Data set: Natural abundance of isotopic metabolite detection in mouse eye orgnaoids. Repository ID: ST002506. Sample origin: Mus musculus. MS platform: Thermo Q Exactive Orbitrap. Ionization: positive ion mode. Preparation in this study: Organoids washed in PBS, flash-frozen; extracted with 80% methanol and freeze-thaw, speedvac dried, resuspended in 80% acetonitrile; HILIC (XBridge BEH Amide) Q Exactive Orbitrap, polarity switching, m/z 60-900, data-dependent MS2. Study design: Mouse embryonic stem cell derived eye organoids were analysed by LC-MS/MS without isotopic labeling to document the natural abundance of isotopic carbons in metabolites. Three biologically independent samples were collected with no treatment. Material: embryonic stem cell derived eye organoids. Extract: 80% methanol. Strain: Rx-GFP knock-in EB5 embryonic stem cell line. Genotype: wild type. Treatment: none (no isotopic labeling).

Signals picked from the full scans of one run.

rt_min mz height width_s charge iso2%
17.55 152.0703 7.4e4 13 - -
17.58 251.0849 5.8e5 84 - -
17.58 147.1328 1.7e5 46 - -
17.58 95.0438 1.4e5 23 - -
17.58 267.0586 9.5e4 13 - -
17.58 114.0701 9.0e4 26 - -
17.58 118.0904 8.7e4 18 - -
17.58 141.0851 8.5e4 117 - -
17.60 112.8956 5.2e5 7 - -
17.60 80.0494 2.8e5 52 - -
17.63 172.0968 7.2e4 15 - -
17.66 173.1653 7.0e4 15 - -
17.74 298.0962 9.1e4 62 - -
17.77 263.1969 9.3e4 53 - -
17.77 227.1852 9.2e4 18 - -
17.77 198.1222 8.4e4 8 - -
17.77 354.0987 7.7e4 13 - -
17.77 196.1797 7.6e4 20 - -
17.77 140.1431 7.4e4 18 - -
17.82 123.0403 3.0e5 93 - -
17.82 178.1168 9.5e4 11 - -
17.82 123.0596 9.5e4 31 - -
17.82 186.1774 8.6e4 11 - -
17.82 219.0825 8.5e4 13 - -
17.85 130.1419 1.1e5 43 - -
17.85 114.0703 1.0e5 18 - -
17.85 116.0746 9.7e4 26 - -
17.85 277.2123 9.6e4 36 - -
17.85 146.1707 8.7e4 15 - -
17.85 118.0826 6.7e4 16 - -
17.88 125.0248 1.4e5 187 - -
17.88 233.1589 1.3e5 95 - -
17.88 94.5454 1.2e5 61 - -
17.88 158.0808 1.2e5 231 - -
17.88 153.1384 1.1e5 34 - -
17.88 60.0810 8.5e4 48 - -
17.88 330.0721 7.9e4 13 - -
17.90 218.1859 6.3e5 92 1 -
17.90 243.1573 3.2e5 25 - -
17.90 179.1281 2.7e5 41 - -
